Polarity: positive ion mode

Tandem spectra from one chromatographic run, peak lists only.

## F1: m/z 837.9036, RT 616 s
837.8994(100)
834.5583(25)
173.0827(21)
833.9036(20)
725.5069(18)
789.2156(18)
834.9045(17)
833.5392(12)
835.1031(11)
836.2387(11)
725.8442(10)
834.0729(10)
833.5801(9)
835.5887(9)
755.5353(8)
833.2598(8)
679.4594(8)
793.2743(8)
818.2267(8)
117.0965(7)
810.0624(7)
583.4183(7)
764.5877(6)
836.1685(6)
325.2118(6)
740.1633(6)

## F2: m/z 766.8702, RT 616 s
764.5248(100)
740.8393(95)
740.5093(89)
765.1774(77)
763.8480(76)
740.1694(73)
460.2996(56)
725.4891(53)
335.2183(50)
438.2856(48)
453.3020(47)
115.0739(45)
281.8548(45)
725.8312(44)
408.2548(42)
764.1874(42)
764.0327(40)
665.4615(40)
741.1851(40)
461.2968(39)
101.0625(38)
409.2688(37)
764.7913(36)
511.8336(35)
764.1693(34)
447.2886(34)
518.3323(34)
467.3026(32)

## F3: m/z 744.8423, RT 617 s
741.1743(100)
740.8396(72)
741.5083(40)
744.8426(38)
741.8483(19)
725.8373(15)
725.4969(14)
740.5046(13)
741.2428(9)
726.1710(8)
742.5166(6)
742.1909(4)

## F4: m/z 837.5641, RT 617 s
837.5685(100)
833.8942(29)
833.2318(17)
834.5609(15)
835.5624(13)
725.5067(12)
833.5572(12)
175.1351(12)
835.0843(12)
835.9016(11)
789.5453(11)
789.1958(10)
835.2335(10)
795.5345(10)
526.8297(10)
787.5453(9)
267.1818(9)
590.7558(9)
554.3689(8)
692.4636(8)
818.5604(8)
321.1571(8)
576.8777(8)
430.7824(8)
351.2384(7)

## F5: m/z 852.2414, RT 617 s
852.2434(100)
849.5990(44)
850.1106(24)
725.8229(20)
850.5638(20)
739.8187(14)
798.5180(14)
847.9108(14)
849.1300(14)
828.4729(13)
833.0617(13)
772.4569(13)
726.5011(12)
833.5651(12)
848.2366(12)
850.6342(12)
848.5810(12)
825.4550(11)
511.3174(11)
848.8675(11)
373.9183(10)
417.2510(10)
741.1833(10)
622.9310(10)
735.4880(10)
197.1140(10)
554.8800(10)
556.4056(10)

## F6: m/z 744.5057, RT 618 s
740.8395(100)
740.5061(74)
741.1747(64)
744.5081(28)
741.5151(19)
741.8438(12)
725.8333(10)
725.5072(8)
725.4769(6)
726.1644(5)
313.1970(4)

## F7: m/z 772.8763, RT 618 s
769.5201(100)
769.8544(99)
769.1751(65)
770.1924(63)
770.5361(57)
768.8530(44)
772.8702(44)
505.3349(27)
99.0817(21)
540.8589(21)
586.9943(21)
744.1616(21)
680.4595(20)
770.8405(20)
447.2828(19)
117.0899(19)
677.4521(19)
647.4359(17)
749.6063(17)
667.4520(16)
716.4771(16)
737.5052(16)

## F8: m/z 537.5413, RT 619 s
282.2784(100)
283.2843(26)
537.5383(25)
281.2957(20)
299.3065(11)
535.3254(6)
189.0004(6)
203.0266(5)
457.2444(4)
224.1466(4)
380.3415(4)
493.9733(4)

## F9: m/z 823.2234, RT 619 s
823.2244(100)
818.8940(44)
819.5580(29)
819.2236(25)
821.2428(24)
740.1608(19)
774.1870(18)
482.3184(17)
803.8802(15)
821.0613(13)
819.0538(13)
348.1630(11)
377.9263(11)
820.8636(11)
727.9740(11)
803.5386(11)
91.0754(10)
729.0305(10)
774.5526(10)
505.3342(10)
539.3312(10)
820.0874(10)
731.2899(9)
820.3025(9)
252.1612(9)
313.1986(9)
707.4556(9)
795.8527(9)

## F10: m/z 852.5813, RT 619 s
852.5781(100)
849.0986(16)
849.5991(16)
850.1199(15)
793.5258(11)
850.6101(11)
850.9087(11)
775.1943(9)
793.3550(8)
749.1470(8)
553.8760(8)
793.8631(8)
830.0826(7)
783.8573(7)
848.5443(7)
359.2090(7)
695.4186(7)
590.0607(7)
803.8840(7)
682.8533(6)
763.8705(6)
804.0037(6)
847.9070(6)
470.3294(6)
832.8932(6)
157.1028(5)

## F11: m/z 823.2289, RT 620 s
823.2273(100)
819.2196(30)
818.8856(25)
819.5545(23)
821.5736(20)
820.0858(14)
745.1740(12)
819.9050(10)
820.5974(9)
821.2357(8)
215.1529(7)
819.6256(7)
820.1918(6)
774.5226(6)
90.9766(6)
765.8484(6)
738.1092(6)
768.8531(6)
432.3009(5)
804.2001(5)
389.2502(5)
786.8364(5)
770.1916(5)
820.8965(5)
582.9124(5)
820.3269(5)
186.1230(4)

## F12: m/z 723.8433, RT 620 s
723.8358(100)
305.8718(79)
621.4142(79)
721.4976(74)
685.4363(66)
721.1552(59)
175.1322(49)
101.0970(49)
81.0290(48)
99.1188(47)
325.2139(44)
563.3820(41)
720.8264(41)
719.8085(40)
720.1555(37)
554.8677(36)
447.2857(36)
302.2077(35)
583.3993(35)
400.2677(34)
215.1373(30)
710.6939(29)

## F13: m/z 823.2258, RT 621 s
823.2273(100)
819.2335(19)
819.5542(10)
774.2025(10)
725.8428(9)
821.5915(9)
821.2405(9)
670.4587(7)
725.4787(6)
774.8497(6)
777.0247(6)
803.5469(6)
819.0695(6)
621.3850(6)
818.9577(5)
513.3739(5)
726.5181(5)
769.5187(5)
803.8870(5)
774.5792(5)
393.3409(5)
773.8856(5)
804.5467(5)
820.5493(5)
786.5317(5)

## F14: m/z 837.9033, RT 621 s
837.9068(100)
835.9041(11)
725.8455(9)
836.0795(9)
834.5966(9)
835.3157(7)
835.5812(7)
460.8083(7)
173.0864(7)
721.0051(7)
793.8619(6)
590.3828(6)
833.6217(6)
836.2407(6)
745.1820(6)
117.0894(5)
755.5292(5)
166.1307(5)
700.9921(5)
834.4686(5)
384.2629(5)
793.2272(5)
357.8981(5)
438.2776(5)
834.1818(5)
326.2179(5)
535.1042(5)
627.4007(5)

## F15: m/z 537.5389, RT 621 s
282.2788(100)
537.5337(56)
299.3076(20)
281.2995(18)
283.2823(15)
300.3091(8)
535.2860(7)
277.0619(6)
284.2876(6)
489.7797(5)
310.3043(5)
203.0510(4)
446.9706(4)

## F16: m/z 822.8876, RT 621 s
822.8933(100)
819.2203(34)
818.8928(25)
819.5605(15)
774.5383(10)
774.2021(9)
820.5908(8)
821.2178(8)
821.2712(7)
820.4219(7)
818.2427(7)
750.5750(6)
117.0880(6)
774.8765(5)
819.7799(5)
575.2662(5)
292.8724(4)
322.2215(4)
818.6147(4)
819.7119(4)
793.9594(4)
808.2911(4)
820.8931(4)
599.4655(4)
725.8207(4)
759.8469(4)
820.0858(4)

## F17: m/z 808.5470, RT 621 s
808.5517(100)
806.0645(21)
805.5807(18)
804.2126(16)
788.8619(13)
804.5496(13)
806.5667(11)
804.8752(8)
759.5237(8)
793.5311(7)
806.8968(7)
806.2281(7)
789.1980(6)
779.5240(6)
725.4750(6)
217.1530(6)
505.3293(6)
759.8522(6)
754.7502(6)
805.5176(6)
649.9400(5)
119.0469(5)
805.2114(5)
760.1734(5)
489.2974(5)
780.0557(5)
789.5442(5)
760.8596(4)

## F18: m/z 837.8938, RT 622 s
837.9036(100)
725.8361(11)
726.1703(10)
760.1833(9)
173.0770(8)
834.5851(8)
822.6680(7)
725.4968(7)
836.2623(6)
612.9666(6)
247.8301(6)
774.8629(6)
824.2702(6)
834.2206(6)
835.5757(6)
758.0022(5)
467.8094(5)
642.4085(5)
836.0930(5)
835.0928(5)
287.1888(5)
759.8566(5)
778.5203(5)
480.3529(5)
228.1454(4)
835.8907(4)

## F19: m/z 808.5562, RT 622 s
808.5467(100)
804.5530(28)
805.5724(27)
806.5840(21)
804.8798(19)
806.0912(17)
804.2133(14)
789.8864(10)
806.9096(9)
99.0796(8)
734.8234(7)
760.1726(7)
788.8620(6)
749.8278(5)
788.9164(5)
778.0717(5)
759.5208(5)
805.2105(5)
725.8207(5)
805.2893(5)
318.2126(4)
785.5234(4)
789.1821(4)
804.9659(4)
301.2044(4)
749.4982(4)
726.5204(4)
385.2549(3)

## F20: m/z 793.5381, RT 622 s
789.5355(100)
789.8680(59)
793.5430(41)
790.2020(26)
789.2066(23)
774.5379(13)
740.5148(10)
790.5704(7)
790.8750(7)
175.1363(6)
789.6959(4)
791.2130(4)
791.5292(4)
774.8466(4)
774.1975(4)

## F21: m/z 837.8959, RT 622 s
837.9049(100)
173.0791(12)
835.9250(10)
835.6078(9)
774.5327(8)
409.2740(6)
836.2291(6)
612.4213(5)
789.2192(5)
725.5029(5)
779.1848(5)
806.5812(5)
819.5709(4)
370.2507(4)
670.9323(4)
739.1783(4)
836.1082(4)
395.2579(4)
437.2887(4)
622.4279(4)
734.5234(4)
438.7952(4)
487.3210(4)
331.2244(4)
835.5272(4)

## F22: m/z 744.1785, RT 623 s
740.5057(100)
740.8403(78)
744.1701(56)
741.1789(44)
740.1693(41)
725.4974(18)
741.5094(17)
726.1674(10)
725.8477(7)
740.6002(7)
447.2856(6)
721.0095(6)
741.8390(6)
726.4862(6)
742.4569(5)
291.2133(5)
505.3407(5)
740.1071(5)
351.2294(5)
503.3198(4)
719.5033(4)
438.2832(4)
742.5316(4)

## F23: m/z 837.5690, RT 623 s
837.5732(100)
835.9228(15)
834.9073(15)
759.8528(14)
835.0844(12)
835.5956(11)
760.5001(10)
833.2405(10)
833.5762(10)
699.9800(9)
833.6299(8)
725.8273(8)
806.5530(8)
213.1155(8)
706.1222(7)
834.9807(7)
719.0360(7)
834.0872(7)
175.1338(7)
769.4744(7)
823.1815(7)
834.5706(7)
835.2110(7)
526.8454(7)

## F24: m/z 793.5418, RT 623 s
789.5404(100)
789.8717(82)
793.5345(51)
790.2065(23)
789.2155(21)
790.5514(21)
740.8301(9)
740.5129(8)
744.8660(7)
693.0551(6)
791.5421(6)
775.5366(6)
791.0596(6)
725.8123(6)
769.5325(6)
774.5179(6)
789.3403(6)
791.2455(6)
712.0092(6)
782.3036(6)
791.9116(5)
559.5129(5)
554.3798(5)
725.4932(5)
789.9511(5)

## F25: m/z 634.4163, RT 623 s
634.4219(100)
630.9562(41)
632.4595(38)
631.4532(36)
631.9574(21)
299.2239(17)
438.2849(17)
518.6750(17)
351.7372(16)
381.2350(16)
229.1474(15)
380.2305(15)
176.0630(13)
227.8080(13)
491.3317(13)
327.1326(13)
513.0045(13)
554.3767(13)
503.3594(12)
631.2906(12)
295.1146(12)
488.3398(12)
371.2476(12)
605.0671(12)
311.1438(11)
518.8463(11)
611.4553(11)
624.4166(11)

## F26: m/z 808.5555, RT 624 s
808.5526(100)
806.5643(18)
806.8994(13)
804.5534(13)
805.5690(12)
806.0784(11)
759.8464(10)
788.8722(9)
804.2142(6)
806.2267(5)
805.0593(5)
755.1724(5)
805.9033(5)
759.5192(4)
804.8824(4)
725.8243(4)
725.0071(4)
108.0831(3)
775.7023(3)
789.2022(3)
627.9151(3)
725.5067(3)
801.5496(3)
233.1832(3)
760.1765(3)
596.4042(3)

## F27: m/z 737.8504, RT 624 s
734.8275(100)
734.5206(52)
735.8325(45)
734.0406(40)
735.1631(33)
447.2957(28)
285.8570(25)
584.3784(25)
735.4949(21)
248.1617(21)
247.1587(20)
431.2804(18)
719.4963(18)
714.9747(18)
380.2532(17)
400.7612(17)
175.1380(16)
409.2572(16)
621.4042(16)
87.0443(15)
305.8743(14)
379.2392(14)
389.2484(14)
207.1367(14)
409.7779(14)
736.1592(14)
461.3363(13)
735.0256(13)

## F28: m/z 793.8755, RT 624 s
793.8818(100)
789.8738(78)
790.2153(40)
790.5366(32)
791.5431(28)
789.5248(18)
789.5612(16)
329.8849(15)
740.8368(12)
744.8422(12)
774.2042(12)
792.1974(11)
261.1752(11)
774.5336(10)
791.2355(10)
791.8876(10)
791.0883(10)
663.9407(10)
302.2048(9)
790.6336(9)
791.0146(9)
613.3726(9)
559.5023(8)
666.7820(8)
750.5139(8)
745.1259(8)
209.0805(8)
725.8356(8)

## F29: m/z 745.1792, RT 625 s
745.1783(100)
725.5017(12)
725.8271(5)
741.8345(4)
726.5036(4)
743.5058(4)
101.0951(4)
741.5065(4)
743.1893(3)
380.2448(3)
186.1272(3)
640.4286(3)
726.1647(3)
177.1245(2)
741.1727(2)
447.2938(2)
563.3852(2)
525.3425(2)
496.3343(2)
325.2192(2)
737.4991(2)
742.1653(2)
742.8420(2)
743.0280(2)
742.7765(2)

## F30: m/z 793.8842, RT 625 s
789.8762(100)
793.8793(89)
790.2017(32)
790.5508(24)
789.5353(22)
791.5551(20)
774.5265(16)
745.1877(12)
726.8373(12)
735.1457(12)
223.8166(11)
433.2805(11)
790.0710(10)
744.8458(9)
525.3820(8)
676.9368(8)
247.8367(7)
291.2708(7)
378.9224(7)
745.9533(7)
314.1794(7)
792.0479(7)
529.3096(7)
734.8781(7)
774.2114(7)
774.8389(7)
474.3242(7)
773.7562(7)

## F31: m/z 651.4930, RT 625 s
651.4888(100)
649.4436(34)
648.4340(27)
648.6906(21)
648.1920(20)
559.9803(19)
648.9656(17)
395.2567(16)
649.3941(15)
264.2573(13)
648.7757(13)
333.1791(12)
647.9309(12)
313.1912(12)
350.2072(12)
486.7474(12)
227.8079(11)
408.2212(11)
465.2934(11)
536.6640(11)
157.1229(10)
169.1935(10)
317.1775(10)
117.0866(10)
201.0062(10)
441.2835(10)
550.3466(9)
648.3751(9)

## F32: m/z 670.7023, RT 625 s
670.6979(100)
667.1899(31)
667.6938(25)
667.4528(19)
667.5778(15)
666.9299(14)
667.5032(14)
659.4520(13)
668.5516(13)
209.1323(11)
668.1851(10)
607.8898(10)
663.4716(10)
431.7811(9)
667.9298(9)
98.0662(9)
127.0759(9)
449.5519(9)
667.2485(9)
669.1099(9)
289.0681(8)
433.2645(8)
183.1021(8)
379.1790(8)
667.7896(8)
667.9835(8)
372.9480(8)
255.1248(7)

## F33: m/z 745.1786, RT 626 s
745.1772(100)
725.8359(6)
741.5024(5)
726.1704(4)
306.2067(3)
273.1845(2)
743.5344(2)
175.1322(2)
725.5004(2)
101.0977(2)
157.1012(2)
496.3334(2)
743.2107(2)
741.1753(2)
302.2025(2)
743.4987(2)
409.2601(2)
726.4886(2)
743.1749(2)
679.4573(2)
737.5248(2)
741.4276(1)
186.1267(1)
215.1432(1)

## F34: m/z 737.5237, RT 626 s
734.0295(100)
735.1732(100)
496.3285(70)
735.5090(70)
467.3039(66)
734.5212(64)
735.0242(61)
447.2929(57)
325.2173(50)
285.8538(47)
563.3822(45)
735.8243(43)
383.2596(43)
734.5924(43)
679.4619(40)
734.8344(39)
438.7972(38)
408.7658(37)
468.3245(37)
672.0874(37)
621.4082(33)
271.8483(33)
409.7736(32)
735.9313(31)
99.0946(30)
642.3804(30)
650.4286(29)
438.2765(28)

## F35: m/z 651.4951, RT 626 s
651.4890(100)
648.6896(20)
649.4381(19)
648.9237(18)
649.0137(16)
633.6490(13)
648.2952(13)
607.4690(12)
81.0304(12)
649.1927(12)
244.1229(11)
301.0076(11)
286.8540(10)
395.2346(10)
626.4252(10)
87.0469(10)
467.3050(10)
524.3361(10)
649.6804(10)
329.3004(9)
209.0790(9)
307.1844(8)
497.7859(8)
649.1191(8)
172.9637(8)
424.1747(8)
603.4236(8)
307.1492(8)

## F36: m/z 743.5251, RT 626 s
740.5041(100)
740.1683(62)
740.8461(50)
725.8271(18)
741.1816(17)
743.5269(17)
741.5137(11)
740.2318(10)
725.4882(10)
741.0040(9)
739.9956(9)
737.5137(8)
619.3964(8)
554.3815(7)
186.1246(7)
687.9373(7)
489.3016(7)
331.2145(7)
739.7490(7)
363.9135(6)
115.0763(6)
728.0559(6)
321.1890(6)
339.8747(6)
576.8788(6)

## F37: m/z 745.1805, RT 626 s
745.1778(100)
743.5254(6)
725.8276(5)
725.5003(4)
743.1895(4)
737.5100(3)
726.1735(3)
117.0903(2)
742.8394(2)
741.1954(2)
742.5090(2)
467.8072(2)
741.5641(2)
115.0739(1)
720.9361(1)
741.1454(1)
621.4243(1)
447.2972(1)
714.4031(1)
175.1335(1)
380.2555(1)
474.8130(1)
525.8610(1)
720.5046(1)

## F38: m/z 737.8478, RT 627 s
735.1710(100)
734.0256(97)
735.4907(90)
380.2467(85)
247.8345(82)
735.8295(62)
679.4510(58)
525.8537(56)
233.1796(54)
305.8669(50)
736.1721(50)
383.2741(49)
447.2789(49)
670.4368(48)
734.1993(48)
115.0754(47)
267.1762(44)
735.0361(39)
289.2018(39)
621.4142(38)
734.8031(37)
438.2830(33)
692.9707(33)
445.2789(32)
554.3634(32)
734.5341(32)
583.8951(31)
302.7090(30)

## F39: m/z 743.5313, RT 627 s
740.5071(100)
740.1738(67)
741.1674(51)
740.8356(36)
447.3045(15)
741.5202(15)
737.5140(14)
621.4309(13)
743.5204(13)
233.1767(12)
739.9406(12)
137.1090(10)
725.8241(10)
741.0131(10)
313.1915(8)
603.4043(8)
248.1646(8)
739.5175(8)
467.3119(8)
726.1726(8)
561.3455(8)
706.4769(7)
725.7623(7)
380.2570(7)
563.3842(7)

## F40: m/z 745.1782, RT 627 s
745.1788(100)
743.5438(4)
743.1927(3)
725.8298(2)
741.5247(2)
305.8687(2)
371.2427(2)
505.3374(2)
726.1555(2)
741.1684(2)
741.2940(2)
737.5071(1)
742.8636(1)
742.5280(1)
81.0707(1)
725.5011(1)
195.8037(1)
233.1850(1)
741.8513(1)
302.2035(1)
101.0959(1)
447.2835(1)
422.2916(1)
117.0919(1)

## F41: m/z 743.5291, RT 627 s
740.5032(100)
740.1760(60)
740.8372(37)
741.0096(21)
741.5279(21)
743.5288(20)
741.1788(19)
737.4817(15)
739.8310(15)
618.8271(14)
741.2267(13)
740.0051(13)
525.8484(12)
380.7500(11)
563.3813(11)
727.9470(11)
495.3272(10)
525.3525(9)
739.6795(9)
255.1658(9)
740.7193(9)
685.4301(8)

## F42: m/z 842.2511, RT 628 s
838.5765(100)
838.2398(72)
837.9081(51)
842.2495(44)
838.9004(28)
840.5807(25)
840.3198(21)
840.0936(20)
759.8546(14)
823.2290(12)
839.2242(10)
832.9335(10)
839.6078(10)
763.0480(9)
436.2807(8)
837.8332(8)
792.8295(8)
816.6262(8)
197.1197(8)
745.1739(8)
840.2461(8)
325.2237(7)
761.5718(7)
635.4318(7)
823.5580(7)
789.1921(7)
837.5498(7)
235.1653(6)

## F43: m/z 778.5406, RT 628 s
774.5328(100)
774.8648(87)
775.1981(61)
775.5333(23)
778.5295(21)
774.1932(16)
759.8536(10)
776.5325(9)
775.8683(9)
760.1816(8)
725.4968(7)
759.5386(6)
725.8253(6)
776.2053(5)
389.2547(4)
737.5153(4)
775.0579(4)

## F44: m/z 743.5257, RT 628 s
740.5093(100)
740.1694(50)
740.8434(37)
743.5270(30)
740.2431(29)
621.4220(20)
725.8387(19)
505.3316(15)
117.0923(14)
739.9988(13)
741.5216(13)
737.5153(13)
740.9884(12)
247.8254(12)
467.3175(12)
679.4553(12)
253.8406(12)
291.2207(12)
677.4505(11)
215.1495(10)
325.9005(10)
421.9565(10)
409.7692(10)
739.8505(9)
244.1644(9)
739.7388(9)

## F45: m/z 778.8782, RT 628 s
774.8650(100)
775.2003(58)
775.5303(18)
774.5307(17)
759.8514(9)
725.8366(9)
759.5178(8)
775.8505(7)
777.0518(6)
217.1057(6)
776.2076(6)
760.5291(5)
726.1585(5)
775.3294(4)
496.3268(4)
614.8954(4)
765.4955(4)
774.7326(4)

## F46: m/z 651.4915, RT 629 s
651.4877(100)
648.4342(31)
648.9349(21)
649.4347(16)
648.4777(13)
205.0999(8)
582.8716(7)
172.9800(7)
581.1530(7)
642.6109(7)
169.1991(6)
186.1372(6)
223.1303(6)
264.2757(6)
509.3211(6)
648.6192(6)
281.0314(6)
293.9431(6)
334.9742(6)
101.0993(6)
119.9782(6)
394.9668(6)
550.0112(5)
645.9630(5)
485.2097(5)
506.7570(5)
429.2967(5)

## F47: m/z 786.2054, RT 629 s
783.5673(100)
784.0620(92)
784.5670(36)
760.1842(35)
759.5269(23)
759.8542(23)
784.2008(14)
175.1356(11)
783.8790(10)
783.8350(8)
783.0563(8)
726.5082(7)
380.9884(7)
267.1771(6)
351.2290(6)
784.2787(6)
482.4000(6)
764.1978(6)
354.9534(6)
758.0083(6)
273.1781(6)
349.8982(6)
359.2644(5)
760.5392(5)
237.1634(5)
320.8801(5)
445.2739(5)
686.6315(5)

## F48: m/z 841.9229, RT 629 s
837.9037(100)
838.2335(57)
838.5732(52)
837.5708(39)
841.9216(27)
838.9001(24)
840.0862(14)
839.2483(11)
823.5611(10)
840.3312(8)
839.5729(8)
839.7142(7)
838.3656(7)
745.1679(6)
727.8057(6)
292.0769(5)
157.1205(5)
640.4285(5)
788.6921(5)
604.9238(5)
822.7319(5)
839.3791(5)

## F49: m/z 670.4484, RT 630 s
670.4489(100)
667.4446(52)
667.4851(37)
173.0742(29)
89.0619(28)
425.2801(25)
654.5167(24)
667.9267(23)
265.1476(22)
666.9830(22)
363.1952(21)
559.5282(21)
604.5039(21)
668.1192(21)
367.2153(20)
597.8777(20)
628.3074(20)
667.1669(20)
370.9996(19)
433.7753(19)
431.0385(19)
157.1223(18)
504.1645(18)
668.4727(18)
177.1625(17)
403.1831(17)
430.2888(17)

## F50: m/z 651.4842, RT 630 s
651.4904(100)
648.6915(44)
648.4370(18)
648.9301(17)
649.4492(12)
649.1870(9)
648.1870(7)
584.5031(6)
313.7104(6)
237.1609(5)
633.6450(5)
453.0573(5)
544.0162(5)
417.3065(5)
647.9248(5)
189.0071(4)
115.0693(4)
333.1884(4)
481.2405(4)
634.4368(4)
648.7687(4)
649.6760(4)
211.0816(4)
373.2575(4)
388.2616(4)
209.0760(4)
239.0972(3)
491.1240(3)

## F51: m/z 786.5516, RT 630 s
783.5718(100)
784.0747(72)
784.5688(42)
783.8528(23)
760.5179(17)
782.5518(16)
759.8516(15)
782.8668(15)
783.2020(14)
784.1910(14)
783.0694(14)
612.4156(12)
745.1917(12)
737.5039(11)
247.8415(11)
760.8524(10)
760.1862(10)
759.5319(9)
784.6582(9)
763.5270(9)
103.0751(9)
684.4523(8)
222.1100(8)
699.9833(8)
720.4835(8)
99.0856(8)
335.2191(8)
450.7863(8)
